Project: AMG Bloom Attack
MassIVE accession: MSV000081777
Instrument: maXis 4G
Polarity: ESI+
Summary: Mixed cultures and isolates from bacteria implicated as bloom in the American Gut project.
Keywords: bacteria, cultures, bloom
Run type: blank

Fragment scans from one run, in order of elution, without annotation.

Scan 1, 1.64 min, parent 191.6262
m/z:
81.047 83.059 86.096 107.961 110.070 111.068 111.079 117.091 132.100 134.082 135.098 136.094 138.066 140.064 148.076 155.115 156.078 166.061 168.095 170.046 172.027 174.110 177.053 178.104 178.130
Height:
2.3 11.8 85.0 2.2 100.0 2.4 2.2 3.6 2.1 2.9 4.9 3.1 7.0 2.6 2.8 2.1 4.0 13.6 5.3 2.5 2.2 2.2 10.1 2.7 6.1

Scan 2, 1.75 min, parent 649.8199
m/z:
84.043 101.071 110.070 155.093 166.061 193.106 204.076 207.124 217.118 221.103 235.118 249.099 266.123 285.104 314.172 315.175 318.155 332.132 349.168 363.182 391.175 413.163 493.240 493.738 541.766 542.264 647.272 649.819
Height:
7.2 6.1 9.7 5.7 5.7 8.8 7.8 8.8 43.6 20.5 15.8 8.3 9.2 13.7 100.0 18.0 5.1 5.0 11.8 6.4 7.4 17.0 18.9 9.0 10.2 5.1 7.9 73.2

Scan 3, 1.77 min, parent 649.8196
m/z:
110.070 155.092 166.060 176.083 193.108 204.077 208.107 217.118 218.121 221.104 235.119 266.125 278.146 285.101 310.143 314.171 315.175 349.160 363.175 388.169 413.160 493.235 493.737 494.239 541.760 542.265 617.823 649.820
Height:
5.3 4.7 4.8 5.0 6.0 5.0 4.4 34.8 5.5 21.2 11.2 10.9 5.1 18.0 6.4 100.0 17.7 8.1 8.3 9.0 9.6 21.3 11.5 5.7 9.4 8.9 4.8 85.8

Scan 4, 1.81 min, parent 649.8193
m/z:
110.071 155.093 165.077 166.060 181.097 193.108 207.124 217.118 221.103 235.119 266.125 285.102 310.142 314.171 315.174 349.161 363.176 388.170 413.158 414.165 493.237 493.740 494.231 524.308 541.764 542.266 617.820 649.818
Height:
10.6 5.5 4.8 6.5 5.2 6.3 8.0 36.7 18.7 12.6 10.7 21.0 10.1 100.0 16.9 8.0 11.1 8.7 12.7 4.2 20.2 11.5 4.7 4.2 11.0 7.3 5.5 97.5

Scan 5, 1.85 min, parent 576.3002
m/z:
101.070 110.071 120.047 120.080 155.092 217.122 226.118 229.154 235.119 245.128 249.097 266.124 314.171 315.174 331.161 332.129 350.138 363.178 376.190 419.719 420.222 428.213 429.219 468.245 468.747 500.236 573.313 576.296
Height:
6.1 21.5 12.4 16.2 16.2 24.8 9.4 23.6 16.8 32.0 7.1 23.7 100.0 16.1 25.2 10.3 24.8 11.6 14.0 29.3 14.8 30.7 6.7 15.1 7.1 6.2 8.0 69.5

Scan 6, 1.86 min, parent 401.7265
m/z:
84.043 84.080 101.106 112.086 115.085 129.101 130.049 136.075 147.076 155.117 172.144 181.133 183.149 200.140 227.102 233.128 244.129 245.132 247.145 261.123 266.167 271.212 281.197 282.187 299.207 300.209 396.261 399.271
Height:
2.6 29.6 3.3 3.6 3.3 11.2 9.0 15.3 27.1 2.5 2.7 5.5 7.0 3.8 17.0 5.9 100.0 11.3 2.8 9.0 3.5 2.6 6.1 2.6 23.1 3.5 11.5 5.2

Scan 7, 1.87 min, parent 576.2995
m/z:
110.070 120.047 120.080 155.092 207.122 216.098 217.082 217.122 226.120 229.155 235.118 245.128 249.098 266.125 314.171 315.175 331.161 350.138 363.177 376.191 419.721 420.221 428.214 429.216 468.246 468.750 573.317 576.298
Height:
26.3 8.4 26.1 19.0 6.8 6.9 7.0 28.8 11.9 12.0 14.0 32.6 10.5 28.1 100.0 16.4 30.6 20.7 12.0 9.2 26.4 13.9 37.3 8.3 13.0 8.0 9.1 69.2

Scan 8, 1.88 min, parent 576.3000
m/z:
110.070 120.049 120.080 155.092 207.124 216.100 217.121 226.119 229.154 235.119 245.128 249.098 266.124 314.171 315.173 331.161 350.138 363.177 376.188 419.720 420.221 428.215 429.214 468.246 468.750 470.241 573.315 576.296
Height:
29.0 8.3 36.2 23.3 9.2 7.4 38.2 19.7 15.5 22.4 39.7 7.7 25.8 100.0 16.4 41.1 21.7 14.4 12.4 29.2 17.0 48.1 9.9 17.7 10.8 9.3 8.7 81.1

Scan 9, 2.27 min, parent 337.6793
m/z:
84.043 115.085 120.080 130.049 136.075 143.117 144.120 147.076 166.088 171.112 227.102 233.128 234.132 244.129 245.133 261.124 262.127 268.166
Height:
6.9 2.7 2.8 18.1 12.3 83.0 6.5 23.1 3.8 22.4 11.9 17.7 2.6 100.0 10.2 14.0 2.3 3.4

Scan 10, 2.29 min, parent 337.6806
m/z:
84.044 115.086 130.049 136.076 143.118 144.121 147.076 171.113 227.104 233.129 234.133 244.130 245.133 261.124 262.128 268.167
Height:
7.3 3.2 17.8 11.8 79.9 6.8 21.2 18.2 11.3 20.9 2.1 100.0 11.7 16.4 2.4 5.0

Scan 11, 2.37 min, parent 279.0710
m/z:
86.065 87.068 103.016 120.037 121.040 132.054 166.026 233.082 279.072
Height:
100.0 6.5 3.3 100.0 8.0 2.9 17.1 4.0 17.7

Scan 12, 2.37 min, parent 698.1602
m/z:
86.065 143.067 171.051 183.084 184.087 199.037 211.069 212.072 215.062 217.041 218.044 244.042 268.070 294.077 312.081 313.083 318.053 319.057 381.114 383.092 454.142 464.121 482.126 483.129 528.116 529.118 695.161 698.160
Height:
4.2 11.6 10.9 67.1 5.9 7.0 43.9 4.9 10.5 58.7 6.7 5.8 14.5 14.4 51.2 8.7 27.5 4.5 9.7 6.1 4.9 8.0 78.9 21.3 100.0 26.0 4.8 48.4

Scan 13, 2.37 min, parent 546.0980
m/z:
116.029 136.027 137.030 143.066 171.051 233.045 234.049 261.031 262.034 268.071 269.073 279.035 376.053 377.056 378.058 403.093 431.075 546.098
Height:
15.5 20.8 2.1 10.3 6.0 44.6 6.1 75.2 10.4 14.7 2.3 10.2 100.0 19.8 2.6 4.8 6.3 4.4

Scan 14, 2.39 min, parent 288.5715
m/z:
83.028 86.063 93.009 95.023 110.029 111.032 116.026 117.029 138.014 161.049 178.067 179.070 183.081 206.052 211.066 223.072 224.074 251.057 252.059
Height:
2.8 25.9 2.3 3.0 100.0 5.3 79.8 4.7 3.7 5.1 22.6 2.6 2.7 2.5 2.1 40.6 5.8 50.0 8.3

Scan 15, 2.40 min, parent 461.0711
m/z:
86.063 110.029 157.038 178.067 183.081 205.024 223.073 229.069 230.072 233.009 245.036 251.056
Height:
2.1 8.9 10.3 3.1 2.1 14.2 5.3 100.0 11.8 4.8 2.0 10.7

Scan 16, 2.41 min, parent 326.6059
m/z:
84.018 86.069 101.039 115.050 130.009 147.031 169.082 170.085 185.109 186.111 191.089 197.069 198.068 211.080 213.095 227.034 244.055 245.058 310.118 311.120
Height:
5.7 34.5 2.7 2.8 12.3 20.3 20.6 2.4 40.8 4.7 4.6 15.4 2.2 3.0 18.5 15.6 100.0 11.7 14.5 3.4

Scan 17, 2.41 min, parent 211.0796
m/z:
86.069 98.029 99.035 114.055 126.041 127.046 137.025 138.086 139.091 153.016 154.026 155.034 155.106 166.071 183.092 184.096 185.103 194.059 195.034 211.080
Height:
6.5 4.9 0.6 3.0 0.6 1.4 0.6 4.3 0.5 0.6 8.6 2.2 3.0 0.6 11.3 0.8 0.7 0.6 0.5 100.0

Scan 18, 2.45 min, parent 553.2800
m/z:
86.087 87.045 98.049 125.058 167.065 183.131 184.090 195.057 211.124 212.082 213.086 229.132 230.135 239.115 245.090 264.109 267.109 308.131 309.114 310.116 325.155 326.143 343.164 344.168 440.207 441.209 536.258 553.280
Height:
5.0 3.0 1.4 3.8 8.5 6.1 6.1 4.9 9.2 14.1 1.5 36.6 4.6 5.9 1.8 1.5 3.3 2.2 11.5 1.9 18.6 5.1 10.1 1.5 16.2 3.7 3.0 100.0

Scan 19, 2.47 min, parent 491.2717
m/z:
120.076 136.071 137.074 229.148 230.150 235.137 263.131 344.172
Height:
2.7 24.5 2.2 100.0 11.4 9.7 5.5 4.5

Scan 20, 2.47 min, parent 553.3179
m/z:
86.093 87.051 120.075 125.065 167.075 183.143 184.102 195.071 211.138 212.096 213.097 229.148 230.107 230.150 239.133 244.122 245.107 267.128 308.151 309.136 310.138 325.177 326.167 343.187 440.237 441.242 536.293 553.318
Height:
5.3 3.1 1.5 3.6 7.1 6.8 4.3 4.6 10.1 12.5 1.6 32.3 3.3 3.6 4.9 6.7 6.1 2.9 2.7 9.9 1.6 16.9 4.3 8.8 13.9 3.7 3.4 100.0

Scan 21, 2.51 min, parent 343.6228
m/z:
86.076 112.060 113.045 116.042 120.051 127.057 142.063 142.088 152.044 155.045 156.057 157.069 169.069 170.074 183.106 186.091 197.057 197.116 199.097 214.080 215.082 217.083 227.086 229.101 230.104 231.079 310.126 311.110
Height:
9.6 20.7 4.4 6.8 7.9 19.3 28.8 19.1 3.8 12.7 14.2 7.8 21.1 3.2 6.4 22.0 13.1 3.1 3.3 51.8 7.0 9.3 4.2 100.0 12.8 6.6 3.6 8.4

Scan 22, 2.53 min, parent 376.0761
m/z:
86.062 103.013 120.033 121.036 183.077 185.092 217.049 218.050 229.065 230.067 245.032 246.035 376.076
Height:
6.6 2.1 42.0 3.4 2.5 3.1 20.1 2.8 100.0 10.6 20.7 2.8 36.4

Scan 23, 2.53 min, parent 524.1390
m/z:
86.062 116.024 120.033 169.067 170.070 183.078 185.092 197.051 198.054 211.060 213.076 214.079 215.056 229.064 310.091 311.094 312.070 313.072 326.080 381.136 409.121 410.123 425.109 524.137
Height:
10.1 21.3 2.6 56.1 5.6 2.1 18.2 91.7 9.2 2.8 21.5 2.1 6.2 2.3 37.0 6.9 100.0 13.9 3.0 10.1 30.6 7.6 5.0 7.8

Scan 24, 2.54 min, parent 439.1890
m/z:
86.075 87.078 98.036 116.042 126.025 183.106 184.109 211.095 212.097 229.101 230.104 296.164 324.153 325.156 326.131 327.134 342.158 439.189
Height:
42.0 2.1 6.7 27.7 4.7 61.6 7.1 100.0 10.1 40.7 4.3 4.2 65.2 11.7 36.4 5.4 2.4 92.2

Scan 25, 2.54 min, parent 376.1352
m/z:
86.074 110.044 116.042 120.052 121.056 183.107 185.121 213.110 217.083 218.087 229.101 230.104 245.071 246.075 376.136
Height:
5.7 2.2 2.3 30.6 2.8 3.6 4.7 2.3 21.3 2.4 100.0 12.0 22.0 3.1 32.3

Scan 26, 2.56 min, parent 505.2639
m/z:
86.089 136.065 137.068 229.137 230.140 249.142 277.133
Height:
7.3 19.8 2.0 100.0 13.0 10.3 3.6

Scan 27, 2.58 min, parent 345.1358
m/z:
83.039 86.074 87.078 110.043 111.045 116.041 117.044 138.031 166.020 178.090 179.093 183.103 199.131 206.078 211.090 217.095 223.100 224.102 229.098 230.101 233.084 234.066 251.089 252.091 279.076 319.135 324.148 330.107
Height:
2.8 28.3 2.5 100.0 5.5 36.6 2.8 6.8 9.4 32.1 3.2 5.2 2.0 4.3 3.5 5.6 54.6 5.5 69.7 7.2 3.2 6.4 86.5 12.0 2.1 2.4 2.4 2.0

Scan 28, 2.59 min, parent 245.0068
m/z:
98.010 120.021 121.023 125.007 126.014 130.984 137.003 148.000 152.990 153.997 155.000 172.026 217.027 218.032 245.007
Height:
9.0 48.1 5.7 1.6 1.1 1.6 2.0 1.1 5.4 39.3 2.3 5.6 6.9 1.2 100.0

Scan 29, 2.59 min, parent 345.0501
m/z:
83.017 86.053 95.011 110.016 111.018 116.012 117.015 137.997 165.978 178.045 179.048 183.058 206.027 211.039 217.043 223.045 224.047 229.041 230.044 233.023 234.009 251.026 252.029 261.003 319.054 324.069 330.029
Height:
2.8 27.6 2.2 100.0 5.8 35.4 2.3 6.1 6.7 27.5 3.5 6.5 5.2 4.4 10.0 50.5 6.8 77.4 9.3 2.4 5.6 97.5 14.1 2.7 2.4 2.4 4.1

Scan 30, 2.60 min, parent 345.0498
m/z:
83.018 86.053 87.055 95.013 110.016 111.018 116.012 117.013 137.998 161.026 165.978 178.046 179.048 183.058 206.025 211.040 214.026 217.044 223.044 224.046 229.041 230.044 234.009 251.027 252.028 253.026 261.004 279.005
Height:
3.6 33.6 2.7 3.3 100.0 5.8 41.8 3.3 5.1 3.7 10.4 27.3 5.1 5.4 3.5 3.7 2.6 8.6 53.1 8.9 70.8 4.4 10.7 83.4 9.3 2.7 2.8 3.4

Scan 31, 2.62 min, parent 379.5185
m/z:
84.001 86.051 102.003 118.026 120.020 141.031 143.046 169.014 169.048 171.027 183.021 194.028 197.033 199.009 217.025 218.026 226.989 229.003 245.006 246.010 247.007 268.032 316.008 326.009 342.008 344.010 345.010 373.984
Height:
23.0 5.9 57.6 100.0 34.7 10.1 60.8 11.9 7.6 51.1 20.5 10.3 8.3 27.6 87.5 14.4 51.6 32.0 75.4 12.3 6.1 53.0 12.4 17.5 5.8 73.2 14.6 7.2

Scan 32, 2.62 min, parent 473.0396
m/z:
86.053 110.016 116.012 120.020 183.059 197.031 211.035 217.025 218.028 229.040 230.042 233.012 245.006 263.007 328.058 376.038 473.041
Height:
6.6 2.2 4.6 12.8 4.8 2.6 2.3 13.6 2.8 100.0 13.4 2.1 16.2 5.7 2.4 11.0 8.2

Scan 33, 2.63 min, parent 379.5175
m/z:
84.001 86.051 102.003 116.011 118.026 120.020 141.028 143.046 169.011 169.051 171.028 172.028 183.021 185.072 199.008 213.053 217.025 226.989 229.000 229.032 244.008 245.006 247.008 268.031 316.010 326.007 344.010 345.009
Height:
13.7 18.0 53.6 15.8 96.7 58.6 22.5 62.4 22.2 25.0 50.8 11.7 15.4 15.7 29.7 11.4 100.0 60.5 24.0 11.6 24.2 72.1 15.5 53.3 15.8 19.9 83.1 12.3

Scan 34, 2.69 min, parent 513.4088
m/z:
84.063 86.115 98.083 101.094 120.108 126.084 167.157 171.189 181.140 195.159 199.155 199.191 209.142 217.185 218.188 227.156 245.172 246.175 292.234 342.263 343.266 344.265 358.297 427.373 455.374 456.375 472.402 486.387
Height:
9.0 4.9 3.9 4.0 20.6 6.8 5.8 27.5 3.1 8.7 3.1 15.3 3.4 20.8 3.7 7.6 100.0 11.9 4.7 15.9 3.3 4.5 3.1 4.9 13.5 4.1 4.4 4.0

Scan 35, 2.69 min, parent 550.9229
m/z:
86.116 116.097 120.108 127.116 133.091 136.107 137.110 155.118 183.192 213.137 217.185 230.168 231.171 235.200 236.204 240.227 245.186 252.194 263.201 337.304 338.306 360.277 365.305 366.306 399.297
Height:
2.4 2.9 4.9 4.6 4.4 27.5 2.5 18.5 8.6 10.1 13.2 100.0 11.6 16.8 2.6 2.9 8.8 4.6 8.6 12.4 2.4 4.1 16.8 3.4 3.8

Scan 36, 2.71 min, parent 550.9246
m/z:
86.116 116.097 120.109 127.116 133.093 136.107 137.111 155.118 183.193 211.194 213.138 217.185 218.190 229.210 230.169 231.169 233.183 235.201 236.205 240.229 245.186 252.193 263.202 337.304 360.279 365.306 366.307 399.300
Height:
4.9 5.2 5.5 5.1 6.0 31.9 2.5 23.7 10.4 2.1 10.5 15.6 2.6 4.0 100.0 12.1 2.2 16.0 2.4 3.3 9.9 5.3 11.6 12.0 3.4 18.4 3.6 3.7

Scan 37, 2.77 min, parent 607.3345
m/z:
86.095 116.070 120.080 127.085 133.060 136.075 155.081 183.150 185.164 211.144 213.088 213.159 217.133 229.156 230.113 231.117 233.127 240.171 245.127 252.134 261.127 337.224 365.218 366.225 376.224 399.206 594.324 595.326
Height:
7.6 2.5 4.5 3.1 3.8 18.2 11.3 8.8 11.4 2.2 6.6 13.3 10.9 3.6 100.0 10.9 2.3 2.4 7.2 3.6 3.0 5.5 8.6 2.2 4.4 2.4 6.3 2.6

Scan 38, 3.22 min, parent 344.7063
m/z:
85.085 116.050 133.059 136.064 147.081 148.075 149.073 150.065 150.094 153.102 170.099 176.068 181.080 186.078 197.127 209.154 212.075 221.169 227.104 228.099 232.111 234.093 234.150 244.132 249.158 250.164 251.148 298.155
Height:
12.0 14.2 18.5 13.5 26.5 14.6 23.6 16.0 16.0 23.6 14.2 15.3 12.4 14.9 13.1 31.6 14.2 40.7 14.2 23.6 36.4 14.9 23.6 15.6 100.0 18.5 20.0 22.5

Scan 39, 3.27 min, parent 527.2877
m/z:
120.080 145.063 172.076 185.046 200.070 201.074 229.155 230.157 271.145 272.148 299.140 300.143
Height:
2.0 2.7 13.5 5.4 100.0 11.7 24.1 4.9 28.3 6.9 42.0 8.1

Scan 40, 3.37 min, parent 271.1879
m/z:
88.074 96.079 131.053 135.062 141.066 149.068 159.061 171.046 172.077 182.092 183.151 186.061 186.092 200.000 203.091 212.151 223.118 224.150 228.090 230.251 231.015 246.101 246.148 255.157 256.261 259.113 260.021 271.188
Height:
3.8 1.9 1.7 3.2 2.1 1.6 2.0 2.9 7.1 1.6 1.8 2.2 2.6 1.5 2.9 1.9 3.4 1.9 2.8 2.4 1.5 1.6 2.0 10.4 1.5 2.0 1.6 100.0

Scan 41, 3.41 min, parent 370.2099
m/z:
86.095 132.056 132.101 160.050 178.061 179.063 183.148 188.046 206.056 207.059 211.144 217.072 229.154 230.157 242.138 255.124 273.134 274.137 301.129 302.132 303.137
Height:
14.1 3.1 2.3 12.7 43.9 3.8 20.5 5.6 35.6 4.1 9.4 2.5 82.0 12.3 2.2 2.7 100.0 17.4 85.8 13.0 2.2

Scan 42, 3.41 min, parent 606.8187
m/z:
120.081 129.100 131.048 136.076 147.077 155.080 200.100 206.057 217.128 229.159 230.113 231.114 235.113 244.127 285.132 310.117 337.223 344.182 345.176 376.189 379.202 383.229 399.199 505.240 583.321 594.317 595.323 604.305
Height:
48.6 17.0 18.8 60.7 20.5 66.7 18.1 17.7 29.9 29.9 100.0 25.0 19.8 41.0 20.1 18.8 33.0 34.4 24.0 24.0 17.7 19.4 27.1 30.9 28.8 18.4 27.1 47.2

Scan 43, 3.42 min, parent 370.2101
m/z:
86.095 132.055 132.102 160.051 178.061 179.066 183.148 184.075 184.154 186.097 188.045 206.055 211.144 217.070 229.154 230.158 242.138 255.125 273.135 274.137 301.129 302.132
Height:
12.2 2.9 3.2 9.3 47.5 5.0 21.0 2.6 2.0 3.2 7.1 31.4 10.2 3.5 84.9 10.3 3.2 2.6 100.0 13.8 87.0 16.7

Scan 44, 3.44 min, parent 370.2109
m/z:
86.095 132.055 160.048 160.069 178.061 178.133 179.059 183.146 184.075 188.046 203.081 206.057 207.060 211.144 225.159 229.154 230.159 242.142 256.128 268.135 269.137 273.088 273.135 274.139 301.130 302.132 325.153 368.210
Height:
12.3 3.5 5.1 2.2 35.9 2.5 3.6 12.4 3.6 7.3 3.0 23.7 3.7 6.9 5.6 60.3 4.8 3.4 2.3 2.4 5.7 2.6 100.0 15.3 55.7 9.3 2.6 3.1

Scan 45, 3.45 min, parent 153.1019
m/z:
86.098 95.049 107.058 110.058 110.079 116.000 119.059 121.074 122.082 123.090 134.058 135.090 136.097 138.072 145.952 153.103
Height:
6.6 4.3 7.8 11.9 3.1 8.8 6.2 6.8 19.1 26.9 8.0 28.4 4.7 5.4 4.1 100.0

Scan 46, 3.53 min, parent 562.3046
m/z:
84.043 116.070 118.084 120.078 137.105 153.098 169.128 170.118 171.147 183.108 193.173 197.127 199.106 217.131 221.164 227.100 246.131 249.159 250.161 292.165 295.169 312.188 344.181 345.188 391.223 455.265 486.269 539.283
Height:
13.0 13.4 17.2 24.8 13.6 12.7 10.9 13.7 18.3 15.0 23.3 13.6 25.5 16.2 24.7 45.6 10.8 100.0 21.9 26.1 32.8 25.9 39.8 20.5 13.3 21.9 18.1 27.5

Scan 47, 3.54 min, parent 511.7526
m/z:
85.028 95.085 120.079 123.115 129.055 185.002 203.015 219.018 222.134 227.106 229.152 237.026 245.116 261.027 279.035 280.061 297.249 340.218 407.669 481.085 482.077 491.245 500.244 500.744 501.248 501.755 502.244 511.755
Height:
5.4 9.0 4.2 4.2 3.7 4.9 4.8 5.7 4.6 5.2 3.8 6.3 18.8 9.0 11.5 12.5 3.7 3.9 3.7 16.4 3.9 9.9 100.0 49.0 18.0 7.8 5.0 4.8

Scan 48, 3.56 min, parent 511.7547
m/z:
81.069 95.084 116.065 120.079 121.097 131.087 135.117 158.993 185.012 203.021 219.017 229.157 244.128 245.112 247.071 261.025 279.038 335.031 347.067 481.085 491.251 491.749 495.255 500.245 500.743 501.230 501.259 509.236
Height:
5.9 8.1 5.9 13.3 5.9 5.9 6.8 6.7 7.3 11.0 8.2 6.0 6.5 16.9 6.0 7.6 5.9 7.1 14.2 21.4 12.0 6.8 6.1 100.0 46.9 5.9 12.3 6.7

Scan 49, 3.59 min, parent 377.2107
m/z:
85.063 86.096 120.079 121.080 132.102 147.044 148.071 149.007 149.055 166.086 167.089 174.074 184.134 185.135 192.076 202.060 220.071 229.152 245.131 256.099 277.060 287.151 288.159 315.107 315.144 365.152 374.188 375.213
Height:
4.5 19.6 77.7 7.2 5.8 5.3 19.8 5.0 6.3 100.0 5.8 5.1 34.0 5.0 30.7 4.6 6.2 21.3 5.1 16.8 8.6 32.8 5.6 4.5 36.9 8.3 4.9 6.5

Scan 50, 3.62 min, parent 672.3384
m/z:
128.060 136.073 166.063 181.098 183.149 184.075 185.076 195.111 215.123 229.154 233.132 234.133 242.070 244.132 245.124 261.122 262.128 269.167 279.132 297.159 298.160 302.124 376.186 377.188 489.270 583.294 639.288 670.326
Height:
4.9 4.9 3.5 3.2 4.9 100.0 9.5 3.9 3.3 3.8 10.1 3.7 2.9 5.1 3.1 21.9 4.6 39.3 4.6 44.0 5.7 3.3 58.8 12.1 3.8 2.9 2.9 4.5

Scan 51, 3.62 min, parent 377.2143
m/z:
86.093 120.078 131.001 136.096 148.076 162.092 166.084 167.083 167.116 184.080 184.119 192.071 195.097 202.999 220.077 225.069 242.045 242.078 243.087 256.096 276.069 287.149 315.150 331.135 364.650 365.157 375.194 377.219
Height:
13.1 49.8 7.3 9.6 65.4 28.8 30.6 12.1 12.7 10.2 10.6 15.4 8.8 8.1 8.3 8.5 8.8 30.8 9.4 13.3 7.7 46.0 14.6 8.5 16.9 9.2 16.5 100.0
